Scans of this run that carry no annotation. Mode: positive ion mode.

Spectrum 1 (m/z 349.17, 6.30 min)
BEGIN PEAKS
107.0857:39
119.0857:49
121.0650:43
145.1017:45
157.1014:50
164.0707:48
171.1170:45
173.0962:48
201.0908:47
211.1126:39
229.1220:42
243.1386:48
257.1530:49
271.1327:48
285.1483:62
287.1633:40
303.1587:75
315.1582:70
331.1532:100
331.1910:41
332.1875:48
333.1701:49
END PEAKS

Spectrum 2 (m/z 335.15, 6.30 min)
BEGIN PEAKS
107.0857:15
119.0856:16
135.0808:14
145.1015:16
149.0962:15
157.1012:14
159.1170:21
171.1174:16
173.0966:14
185.1326:16
189.0905:13
215.1062:14
229.1231:17
243.1368:17
271.1325:20
289.1430:29
299.1634:13
317.1421:20
317.1686:20
318.1744:14
319.1527:24
335.1470:100
END PEAKS

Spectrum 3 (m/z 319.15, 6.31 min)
BEGIN PEAKS
119.0856:14
133.1011:14
145.1014:14
157.1014:14
159.1170:14
161.0960:15
171.1168:21
173.0963:14
185.0964:13
185.1327:17
187.1117:13
199.1117:14
213.1276:20
227.1431:14
255.1371:18
259.1318:17
273.1493:23
287.1364:20
301.1429:29
301.1789:15
302.1422:14
319.1534:100
END PEAKS

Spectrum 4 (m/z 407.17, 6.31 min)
BEGIN PEAKS
119.0854:13
121.1013:13
145.1012:13
157.1014:15
241.1232:15
255.1377:14
269.1538:14
283.1688:15
297.1482:14
299.1631:15
301.1432:14
306.8946:22
327.1596:17
343.1541:18
345.1698:23
355.1536:14
361.1631:17
371.1492:13
373.1649:27
389.1544:27
391.1771:21
407.1675:100
END PEAKS

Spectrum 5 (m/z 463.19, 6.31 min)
BEGIN PEAKS
87.0442:61
93.0698:76
95.0490:57
95.0855:77
105.0700:61
107.0855:100
109.0650:60
121.1011:58
123.0803:61
135.0805:72
145.1014:68
147.0807:70
149.0962:72
151.0753:64
159.0805:70
163.0751:69
163.1117:60
215.1067:57
293.1554:56
323.1614:60
401.1970:69
447.3469:63
END PEAKS

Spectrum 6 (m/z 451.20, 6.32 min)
BEGIN PEAKS
109.0647:29
119.0856:28
123.0803:28
135.0804:27
137.0596:27
145.1009:29
159.0806:38
171.1170:29
173.0962:27
187.1117:29
267.1378:34
283.1334:28
343.1546:28
371.1861:35
389.1583:36
389.1962:31
399.1819:31
417.1513:33
417.1912:44
433.1878:28
447.3464:29
451.2048:100
END PEAKS

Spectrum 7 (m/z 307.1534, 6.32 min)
BEGIN PEAKS
101.0598:51
105.0700:14
107.0853:19
109.0649:15
115.0753:19
119.0858:20
131.0855:14
133.1012:15
145.1011:16
159.1173:18
173.0963:15
173.1324:14
175.1117:13
183.1167:13
201.1274:18
215.1073:18
229.1220:19
243.1371:23
247.1314:16
261.1470:20
289.1431:27
307.1523:100
END PEAKS

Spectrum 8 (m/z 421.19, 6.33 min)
BEGIN PEAKS
107.0855:14
109.0648:12
119.0855:13
133.1011:12
157.1013:16
211.1120:13
211.1504:12
300.1559:18
311.1640:12
315.1590:13
339.1598:12
341.1376:12
343.1537:12
357.1702:13
359.1862:13
385.1654:15
387.1422:13
387.1841:21
403.1765:23
404.1739:16
405.1539:15
421.1844:100
END PEAKS

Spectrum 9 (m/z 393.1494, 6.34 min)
BEGIN PEAKS
83.0494:10
109.0650:10
119.0857:9
135.0802:10
157.1013:10
171.1167:10
198.0759:13
225.1285:10
227.1068:11
255.1381:11
257.1538:9
269.1523:12
273.1482:9
313.1427:12
329.1754:10
331.1532:17
359.1469:17
375.1376:11
375.1835:14
376.1800:9
377.1583:25
393.1521:100
END PEAKS

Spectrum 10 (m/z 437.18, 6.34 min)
BEGIN PEAKS
93.0701:15
109.0648:15
123.0802:16
157.1013:15
171.1169:14
189.0909:17
215.1071:16
229.1220:15
241.1214:14
253.1225:16
285.1477:15
295.1693:15
313.1427:17
315.1585:14
357.1676:19
361.1662:15
375.1838:22
385.1643:17
403.1773:38
419.1697:17
421.1909:23
437.1774:100
END PEAKS

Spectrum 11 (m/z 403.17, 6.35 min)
BEGIN PEAKS
83.0492:6
93.0701:6
105.0701:6
107.0857:7
109.0650:7
111.0442:7
119.0854:6
125.0598:6
135.0803:6
155.0701:5
159.1170:5
161.0961:5
189.0914:6
211.1519:8
331.2095:8
339.1587:8
357.1702:8
363.1404:7
363.1804:6
372.1440:5
385.1651:8
403.1743:100
END PEAKS

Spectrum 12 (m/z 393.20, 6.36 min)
BEGIN PEAKS
107.0854:44
119.0858:39
123.0804:38
133.1011:38
145.1012:38
159.1171:45
161.0961:41
227.1067:38
243.1384:42
269.1523:49
297.1484:46
301.1431:45
313.1430:60
315.1588:43
317.1393:40
329.1389:38
331.1541:71
357.1701:39
359.1488:95
375.1812:62
376.1802:39
377.1586:100
END PEAKS

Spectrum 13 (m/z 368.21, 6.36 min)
BEGIN PEAKS
107.0857:42
109.0650:39
119.0855:41
159.1172:39
185.0956:41
203.1071:42
217.1217:42
245.1172:40
259.1324:43
273.1486:43
287.1278:42
287.1635:70
291.1223:56
291.1589:38
305.1376:77
305.1744:48
315.1585:42
333.1327:72
333.1700:100
351.1421:89
351.1826:76
368.2071:55
END PEAKS

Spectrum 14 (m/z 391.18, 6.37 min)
BEGIN PEAKS
95.0857:6
105.0699:5
145.1014:5
149.0234:100
150.0269:10
157.1017:5
167.0340:10
183.1172:6
197.0961:5
203.1069:5
225.1277:6
227.1069:5
281.1540:5
327.1596:8
345.1700:6
355.1540:6
357.1707:6
373.1639:9
373.2035:5
374.1619:7
375.1817:5
391.1744:52
END PEAKS

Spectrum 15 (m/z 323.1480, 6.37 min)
BEGIN PEAKS
107.0856:29
115.0754:26
119.0856:28
133.1008:28
145.1013:27
157.1011:27
159.1169:30
171.1174:25
175.1117:25
203.1063:25
217.1231:32
231.1374:33
245.1178:24
259.1327:38
261.1485:34
277.1427:25
289.1428:24
293.1052:28
305.1375:37
305.1737:37
307.1534:31
323.1471:100
END PEAKS

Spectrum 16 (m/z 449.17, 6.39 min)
BEGIN PEAKS
81.0701:14
93.0701:13
95.0856:15
105.0699:14
107.0856:20
109.0649:20
111.0438:13
119.0858:20
121.0650:13
135.0802:17
137.0595:15
145.0646:14
157.1015:18
297.1479:14
369.1706:15
387.1813:14
415.1750:19
431.1648:16
432.1671:15
433.1870:18
447.3474:15
449.1763:100
END PEAKS

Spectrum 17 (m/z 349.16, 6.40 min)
BEGIN PEAKS
107.0856:18
119.0856:18
133.1012:16
157.1019:17
159.1170:18
169.1013:19
171.1167:19
183.1168:20
187.1114:19
229.1227:20
243.1381:26
257.1535:23
271.1327:23
285.1478:21
287.1639:18
303.1590:22
313.1425:21
331.1537:41
332.1535:21
333.1327:17
333.1704:20
349.1632:100
END PEAKS

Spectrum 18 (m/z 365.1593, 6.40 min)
BEGIN PEAKS
119.0854:19
145.1011:20
157.1009:19
171.1167:16
197.1326:18
199.1120:21
227.1078:19
231.1374:19
285.1479:24
287.1633:17
301.1432:21
301.1789:16
303.1583:28
319.1538:17
329.1380:21
331.1534:35
343.1116:34
347.1477:25
347.1823:21
348.1879:17
349.1641:39
365.1579:100
END PEAKS

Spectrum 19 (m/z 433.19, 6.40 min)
BEGIN PEAKS
81.0700:9
83.0494:10
95.0497:8
97.0652:8
105.0701:9
109.0650:13
109.1012:9
119.0858:9
133.1013:10
135.0806:11
149.0965:9
159.0809:9
159.1171:9
163.0757:8
187.1121:8
199.1112:8
271.1888:16
371.1855:9
389.1973:8
401.1599:11
415.1735:12
433.1926:100
END PEAKS

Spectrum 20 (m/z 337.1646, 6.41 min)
BEGIN PEAKS
121.0650:23
133.1012:22
157.1013:22
159.1169:22
171.1168:22
185.1322:21
217.1220:23
231.1381:24
245.1534:27
257.1535:22
259.1329:27
273.1486:32
275.1296:25
275.1611:25
291.1587:29
301.1432:22
303.1589:28
315.1165:34
319.1541:39
321.1324:26
321.1694:37
337.1627:100
END PEAKS

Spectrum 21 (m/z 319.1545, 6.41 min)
BEGIN PEAKS
93.0700:13
105.0699:12
107.0857:16
109.0648:13
119.0857:16
143.0857:15
145.1017:13
157.1013:15
171.1169:19
173.0963:14
185.1325:14
213.1275:21
227.1427:12
231.1386:16
241.1224:14
245.1273:12
255.1383:15
273.1489:19
287.1381:33
301.1432:23
301.1799:16
319.1531:100
END PEAKS

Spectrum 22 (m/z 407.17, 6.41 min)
BEGIN PEAKS
93.0699:13
109.0650:16
119.0855:12
121.1012:10
135.0803:11
171.1171:11
241.1217:13
255.1381:11
269.1172:11
283.1322:11
313.1438:12
325.1424:11
327.1587:15
343.1534:13
345.1701:17
355.1534:11
361.1642:13
373.1649:19
375.1435:14
389.1548:18
391.1753:19
407.1676:100
END PEAKS

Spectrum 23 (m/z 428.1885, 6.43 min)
BEGIN PEAKS
95.0492:60
103.0754:63
107.0857:77
109.0649:68
119.0854:72
123.0804:61
135.0803:54
157.1018:55
159.1170:72
171.1165:65
177.0914:57
245.1165:73
255.1382:55
333.1326:57
347.1511:63
355.2744:76
361.1273:60
365.1597:80
375.1852:73
379.1391:69
393.1480:100
393.2009:74
END PEAKS

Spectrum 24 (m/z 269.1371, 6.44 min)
BEGIN PEAKS
107.0855:17
109.0648:20
119.0856:15
125.0596:15
127.0755:16
133.1013:14
135.0804:18
149.0957:19
163.0753:16
167.0704:23
177.0912:33
191.1069:29
193.0856:17
195.1017:18
205.0861:19
205.1223:15
207.1381:14
209.1164:20
223.1318:21
237.1123:37
251.1275:37
269.1363:100
END PEAKS

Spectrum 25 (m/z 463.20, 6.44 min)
BEGIN PEAKS
83.0493:23
95.0491:21
95.0855:19
97.0649:24
105.0699:19
107.0856:21
109.0648:26
119.0857:24
121.0648:20
133.1009:22
135.0805:25
145.1015:24
149.0959:25
157.1013:20
161.0956:20
187.1114:19
203.1070:19
357.1684:19
383.1862:23
411.1819:19
447.3474:21
463.2036:100
END PEAKS

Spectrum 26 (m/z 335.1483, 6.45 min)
BEGIN PEAKS
145.1014:17
157.1015:16
159.1171:15
161.0960:15
173.0967:15
215.1073:14
225.1277:14
229.1226:18
243.1384:17
257.1157:15
257.1531:16
271.1326:18
271.1682:15
273.1479:17
275.1274:15
289.1429:20
299.1635:18
317.1380:27
317.1743:25
318.1735:16
319.1540:24
335.1471:100
END PEAKS

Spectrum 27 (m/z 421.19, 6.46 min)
BEGIN PEAKS
109.0648:13
119.0857:14
183.1170:14
241.1226:12
253.1584:12
255.1374:14
297.1476:16
327.1569:15
341.1756:13
343.1551:17
357.1689:16
359.1449:17
359.1860:14
385.1655:13
387.1378:18
387.1812:16
389.1591:13
403.1720:19
404.1751:13
405.1549:20
405.1926:15
421.1883:100
END PEAKS

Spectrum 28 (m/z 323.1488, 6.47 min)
BEGIN PEAKS
107.0853:24
109.0646:24
115.0756:33
133.1012:31
145.1013:25
157.1013:33
159.1165:26
161.0966:25
171.1167:31
185.1326:24
203.1071:26
217.1222:29
245.1173:26
259.1322:31
259.1709:25
277.1429:30
289.1427:27
292.1182:25
305.1378:42
305.1733:23
307.1533:38
323.1470:100
END PEAKS

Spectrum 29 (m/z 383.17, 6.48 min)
BEGIN PEAKS
109.0647:44
133.1016:43
145.1012:42
157.1007:47
159.1163:42
175.1111:42
203.1061:50
229.1227:42
243.1380:59
245.1173:46
257.1541:51
261.1480:42
289.1430:59
303.1584:79
307.1539:44
321.1690:76
331.1538:78
335.1487:42
343.1518:45
349.1276:41
349.1643:100
367.1752:76
END PEAKS

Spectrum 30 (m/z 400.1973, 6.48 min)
BEGIN PEAKS
107.0857:34
109.0648:32
119.0854:38
121.0647:37
123.0803:34
133.1012:32
175.1119:36
199.1117:38
213.1274:35
217.0859:33
241.1216:35
245.1169:32
259.1325:39
305.1382:42
319.1530:50
337.1669:58
347.1480:34
351.1452:45
359.1475:58
365.1609:70
369.1419:100
383.1740:32
END PEAKS

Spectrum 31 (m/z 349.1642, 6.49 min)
BEGIN PEAKS
107.0854:14
109.0649:13
119.0856:18
121.1012:16
157.1003:14
159.1165:15
187.1122:16
211.1130:14
225.1270:14
243.1381:20
257.1532:22
271.1328:19
285.1482:27
287.1640:21
303.1589:26
313.1427:17
315.1584:17
331.1533:34
332.1540:14
333.1321:16
333.1699:23
349.1630:100
END PEAKS

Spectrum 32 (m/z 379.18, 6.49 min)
BEGIN PEAKS
119.0856:49
133.1013:42
145.1013:40
157.1015:44
213.1275:45
241.1225:52
255.1380:44
269.1548:40
273.1483:42
283.1063:62
301.1432:57
315.1264:41
315.1634:61
317.1379:40
317.1750:54
327.1595:45
343.1537:53
345.1692:96
347.1540:47
361.1647:100
362.1656:66
363.1805:98
END PEAKS

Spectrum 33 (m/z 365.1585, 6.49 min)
BEGIN PEAKS
157.1016:22
159.1167:19
171.1172:19
173.0958:19
187.1123:20
217.1223:20
241.1222:24
255.1378:24
257.1535:24
259.1327:19
285.1480:24
287.1273:19
301.1431:24
303.1586:35
319.1542:23
329.1373:20
331.1534:44
343.1121:40
347.1483:29
347.1866:20
349.1652:56
365.1574:100
END PEAKS

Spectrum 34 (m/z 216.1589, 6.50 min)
BEGIN PEAKS
79.0544:4
81.0693:8
93.0700:9
95.0855:4
97.0649:4
97.1012:7
107.0855:5
111.1168:6
121.1012:37
122.1042:5
131.0856:5
138.1279:13
139.1118:35
140.1152:4
149.0963:11
156.1386:13
157.1009:3
166.1230:4
167.1072:3
171.1166:3
184.1333:100
185.1366:14
END PEAKS

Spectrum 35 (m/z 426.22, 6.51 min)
BEGIN PEAKS
83.0493:42
95.0491:48
107.0854:37
109.0648:39
111.0439:38
119.0850:51
121.1012:39
161.0963:38
201.0904:39
211.1120:39
271.1322:53
285.1482:60
299.1273:38
327.1589:53
331.1543:49
345.1707:67
359.1499:44
363.1811:53
373.1662:55
391.1353:42
391.1775:100
409.1898:63
END PEAKS

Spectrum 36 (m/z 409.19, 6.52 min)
BEGIN PEAKS
107.0856:31
119.0859:30
123.0805:30
187.1122:36
203.1076:28
215.1062:31
285.1485:39
301.1433:31
315.1582:31
329.1429:36
329.1737:41
345.1700:36
347.1487:47
347.1814:34
357.1693:40
373.1632:29
375.1386:49
375.1855:48
391.1763:37
393.1453:41
393.1913:29
409.1909:100
END PEAKS

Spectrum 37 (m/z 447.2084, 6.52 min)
BEGIN PEAKS
81.0700:13
93.0701:13
95.0493:14
95.0858:14
105.0699:14
107.0855:20
109.0648:15
111.0441:14
123.0802:17
131.0856:8
135.0806:14
145.1009:14
173.0964:15
185.0960:14
203.1062:12
215.1073:13
229.1221:8
383.1864:16
385.1622:14
411.1826:14
429.1900:20
447.2145:100
END PEAKS

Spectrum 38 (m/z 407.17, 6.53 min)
BEGIN PEAKS
93.0699:9
107.0856:10
109.0648:10
119.0857:9
195.1169:9
203.1066:10
209.1328:11
255.1378:11
269.1537:11
283.1322:10
297.1471:9
299.1635:9
327.1580:12
329.1374:10
343.1535:14
345.1693:14
361.1649:10
373.1646:17
389.1549:14
391.1369:9
391.1782:15
407.1671:100
END PEAKS

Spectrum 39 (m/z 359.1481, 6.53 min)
BEGIN PEAKS
95.0492:42
95.0857:41
107.0857:53
109.0650:46
119.0858:51
123.0805:46
135.0805:43
157.1013:44
169.1012:42
173.0963:54
195.1172:52
209.1323:39
227.1432:44
269.1536:39
283.1329:46
297.1473:74
301.1439:42
315.1587:99
316.1608:40
343.1540:100
344.1863:43
345.1698:41
END PEAKS

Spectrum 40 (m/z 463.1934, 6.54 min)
BEGIN PEAKS
93.0699:14
95.0493:11
95.0856:13
107.0858:18
109.0649:14
121.1014:14
127.0749:12
151.0757:7
159.1172:14
163.0753:7
165.0912:12
167.0710:10
177.0912:11
211.1120:12
293.1533:7
311.1288:10
383.1862:11
417.1895:11
429.1921:13
445.1873:16
447.3466:17
463.1994:100
END PEAKS

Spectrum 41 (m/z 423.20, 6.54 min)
BEGIN PEAKS
107.0855:41
109.0649:41
133.1012:43
157.1013:38
159.1171:36
161.0961:41
173.0971:46
199.1126:43
225.1270:41
241.1221:37
255.1376:35
285.1484:43
299.1277:36
315.1586:39
343.1539:59
343.1915:42
347.1503:35
361.1647:52
371.1475:38
389.1564:100
389.1980:42
407.1657:71
END PEAKS

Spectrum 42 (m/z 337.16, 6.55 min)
BEGIN PEAKS
119.0858:26
130.0865:26
157.1018:25
171.1171:32
187.1112:24
213.1279:23
231.1383:27
245.1537:26
257.1528:24
259.1326:28
273.1480:25
275.1272:22
275.1639:29
291.1583:23
301.1426:23
303.1586:41
315.1160:35
319.1540:38
320.1553:26
321.1330:25
321.1693:40
337.1631:100
END PEAKS

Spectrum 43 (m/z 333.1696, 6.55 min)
BEGIN PEAKS
107.0857:18
119.0857:21
121.1012:15
135.0803:16
157.1012:22
161.0960:19
171.1166:17
173.0960:18
185.1325:16
187.1119:17
190.1079:18
199.1118:15
227.1425:18
229.1219:18
255.1381:18
269.1536:16
287.1635:26
302.1968:19
315.1212:16
315.1588:35
316.1568:22
333.1688:100
END PEAKS

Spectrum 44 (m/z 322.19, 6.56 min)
BEGIN PEAKS
83.0494:37
101.0598:39
107.0855:45
119.0857:46
133.1012:47
157.0499:57
159.1170:41
161.0965:40
171.1172:50
173.1323:41
187.1118:38
199.1120:42
203.1068:46
217.1221:63
231.1383:46
245.1170:47
259.1330:78
277.1430:62
287.1271:52
287.1637:51
305.1376:100
305.1740:78
END PEAKS

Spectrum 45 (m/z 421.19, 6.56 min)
BEGIN PEAKS
107.0857:14
109.0648:13
119.0856:12
133.1012:14
157.1016:12
159.0807:13
171.1168:12
201.0906:12
241.1225:12
297.1469:12
301.1436:12
339.1597:13
341.1751:15
343.1510:16
357.1702:16
359.1868:14
385.1654:13
387.1827:20
403.1747:14
404.1724:15
405.1914:12
421.1877:100
END PEAKS

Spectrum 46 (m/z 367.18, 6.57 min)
BEGIN PEAKS
95.0855:39
107.0858:44
119.0853:38
133.1011:40
159.1168:40
171.1170:45
173.0954:42
203.1060:37
229.1227:50
287.1631:51
289.1430:46
291.1223:43
303.1580:57
305.1418:50
305.1689:51
315.1588:53
333.1693:79
349.1638:51
350.1660:55
351.1440:71
351.1805:74
367.1766:100
END PEAKS

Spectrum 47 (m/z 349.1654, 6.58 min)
BEGIN PEAKS
107.0854:18
119.0857:18
133.1013:19
157.1010:22
159.0805:19
159.1169:17
171.1171:17
187.1115:17
197.1329:20
229.1231:20
239.1434:18
243.1376:29
257.1535:19
271.1324:19
285.1483:23
287.1636:18
303.1587:31
313.1426:22
315.1586:19
331.1537:37
333.1700:29
349.1629:100
END PEAKS

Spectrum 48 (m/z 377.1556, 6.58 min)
BEGIN PEAKS
83.0493:14
85.0649:19
105.0698:14
157.1016:14
187.1122:14
197.1325:27
211.1482:15
213.1272:13
215.1431:13
239.1428:15
253.1223:14
257.1535:18
257.1891:20
299.1632:15
299.1994:19
313.1427:16
315.1581:21
343.1554:13
359.1480:17
359.2215:13
361.1652:24
377.1572:100
END PEAKS

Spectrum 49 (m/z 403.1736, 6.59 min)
BEGIN PEAKS
81.0701:7
93.0700:6
95.0491:7
95.0854:6
105.0699:7
119.0855:9
123.0805:6
133.1012:6
135.0806:6
145.1016:6
157.1014:6
159.0806:6
163.0755:8
169.1006:6
173.0969:7
177.0908:6
185.0962:6
357.1699:7
363.1409:6
385.1644:11
386.1609:6
403.1740:100
END PEAKS

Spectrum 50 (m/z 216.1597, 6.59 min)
BEGIN PEAKS
79.0537:4
81.0692:9
83.0848:4
93.0699:8
95.0856:6
97.0650:5
97.1012:8
101.0600:4
107.0855:7
111.1170:5
121.1012:32
129.0548:4
131.0854:4
138.1277:10
139.1117:27
149.0963:9
156.1384:21
163.1481:5
166.1224:4
171.1168:4
184.1333:100
185.1367:15
END PEAKS

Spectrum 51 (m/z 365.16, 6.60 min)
BEGIN PEAKS
107.0858:25
109.0650:22
157.1016:22
159.0808:22
171.1165:25
199.1122:23
243.1377:30
245.1164:23
259.1339:26
273.1484:20
284.1290:52
285.1481:33
301.1430:24
303.1589:42
319.1537:26
329.1745:24
331.1543:37
343.1125:43
347.1483:31
347.1861:21
349.1648:54
365.1577:100
END PEAKS

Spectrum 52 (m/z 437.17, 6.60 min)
BEGIN PEAKS
83.0494:23
95.0492:25
95.0855:25
107.0857:27
125.0597:26
127.0753:20
135.0804:26
145.1010:21
173.0957:21
183.1170:24
215.1065:23
255.1369:23
297.1476:23
313.1423:25
343.1543:33
357.1696:36
375.1813:33
385.1632:24
403.1761:49
405.1525:20
421.1919:34
437.1760:100
END PEAKS

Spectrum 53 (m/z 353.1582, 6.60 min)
BEGIN PEAKS
87.0442:39
107.0855:39
111.0441:32
119.0855:36
133.1011:37
163.1326:33
171.1168:35
173.0967:33
175.1111:35
191.1646:54
229.1227:33
230.1420:36
231.1385:33
245.1538:37
273.1485:62
289.1437:34
291.1588:52
301.1429:48
319.1535:86
335.1472:38
337.1641:69
353.1581:100
END PEAKS

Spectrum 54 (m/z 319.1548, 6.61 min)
BEGIN PEAKS
93.0699:14
107.0856:15
133.1012:13
145.1014:14
157.1014:14
159.1168:13
171.1170:15
173.0961:14
185.1324:14
199.1108:15
213.1278:16
227.1435:13
241.1228:19
245.1536:12
255.1122:21
273.1486:15
287.1010:15
287.1361:13
301.1429:34
301.1797:15
302.1767:14
319.1532:100
END PEAKS

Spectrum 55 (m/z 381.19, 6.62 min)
BEGIN PEAKS
107.0855:39
125.0598:46
145.1011:47
159.1174:44
173.0963:41
187.1109:39
215.1077:47
229.1226:41
241.1231:41
259.1329:44
273.1477:40
301.1428:64
301.1793:40
317.1753:42
319.1538:59
345.1697:49
347.1498:76
347.1816:62
363.1809:53
364.1815:45
365.1596:79
381.1931:100
END PEAKS

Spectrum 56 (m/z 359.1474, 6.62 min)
BEGIN PEAKS
119.0855:60
135.0804:53
145.1010:61
171.1168:55
183.1168:51
187.1122:56
199.1116:47
209.1330:61
211.1491:47
227.1437:100
237.1277:52
241.1221:48
269.1526:74
297.1481:68
299.1632:59
301.1436:69
315.1583:90
325.1438:53
343.1532:97
343.1903:48
344.1549:57
345.1721:64
END PEAKS

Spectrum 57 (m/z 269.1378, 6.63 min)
BEGIN PEAKS
97.0649:7
105.0699:5
121.1014:5
127.0755:12
139.0753:7
149.0600:9
151.0390:8
157.0974:8
167.0705:30
179.0703:6
185.0812:6
191.1068:5
197.0808:8
205.1226:14
207.1382:9
223.1329:25
224.1363:5
225.1609:11
233.1173:9
251.1278:56
252.1312:13
269.1378:100
END PEAKS

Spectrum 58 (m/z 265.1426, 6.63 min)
BEGIN PEAKS
87.0442:51
91.0544:20
93.0700:21
101.0598:38
107.0855:21
131.0854:23
133.1011:20
135.0806:30
143.1068:72
161.0962:23
163.0760:23
165.0909:20
187.1119:42
191.0703:100
201.1280:23
205.1227:21
219.1386:22
229.1223:39
233.0805:28
247.1328:67
248.1358:31
265.1430:81
END PEAKS

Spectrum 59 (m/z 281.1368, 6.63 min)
BEGIN PEAKS
105.0700:26
107.0858:26
109.0650:21
119.0858:25
121.1015:24
133.1012:26
147.1173:23
157.1018:22
161.0960:27
175.1119:36
189.0907:26
189.1280:22
190.0862:32
203.1065:30
217.1229:20
218.0825:20
221.1152:29
235.1318:27
263.1284:22
263.1642:20
265.1444:26
281.1374:100
END PEAKS

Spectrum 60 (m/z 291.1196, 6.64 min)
BEGIN PEAKS
93.0699:3
109.1014:3
119.0855:3
133.1013:3
135.0804:3
135.1164:4
145.1009:3
153.1273:4
159.1172:3
161.0962:3
171.1174:3
185.0960:3
185.1323:3
203.1425:3
217.1229:3
227.1069:2
231.1383:2
245.1532:3
273.1122:3
273.1488:3
275.1295:3
291.1201:100
END PEAKS

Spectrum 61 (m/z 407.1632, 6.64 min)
BEGIN PEAKS
83.0493:9
107.0856:10
109.0648:10
119.0856:10
133.1011:10
145.1014:10
171.1168:9
173.0965:11
215.1068:9
241.1220:11
255.1377:10
261.1105:9
283.1323:9
297.1478:11
315.1591:10
327.1588:13
345.1696:15
373.1646:17
389.1552:12
389.1967:9
391.1783:18
407.1670:100
END PEAKS

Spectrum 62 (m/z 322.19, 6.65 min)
BEGIN PEAKS
107.0856:46
119.0857:48
133.1014:37
145.1013:40
151.0754:49
157.0499:93
157.1011:41
171.1166:44
173.0963:39
199.1116:40
203.1068:54
217.1232:52
231.1383:55
245.1165:41
259.1331:81
259.1684:46
263.1275:39
277.1431:55
287.1273:58
287.1632:41
305.1374:100
305.1735:81
END PEAKS

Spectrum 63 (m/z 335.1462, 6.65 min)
BEGIN PEAKS
107.0856:14
109.0649:13
123.0804:13
145.1010:15
159.1170:15
171.1169:14
173.1327:13
197.1314:15
215.1076:15
229.1225:16
243.1378:18
257.1166:15
271.1347:15
271.1678:14
273.1482:15
289.1436:19
299.1638:14
301.1439:17
317.1377:28
317.1744:22
319.1539:17
335.1467:100
END PEAKS

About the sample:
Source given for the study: environmental samples
Instrument: Q Exactive
Study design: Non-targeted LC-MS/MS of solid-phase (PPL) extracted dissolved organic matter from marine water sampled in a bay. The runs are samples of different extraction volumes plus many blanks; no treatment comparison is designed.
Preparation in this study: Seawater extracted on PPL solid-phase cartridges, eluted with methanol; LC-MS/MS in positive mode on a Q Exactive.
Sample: extract: PPL solid-phase extraction; method: positive mode; material: seawater dissolved organic matter
Title: Marine DOM Hawaii K-Bay Survey
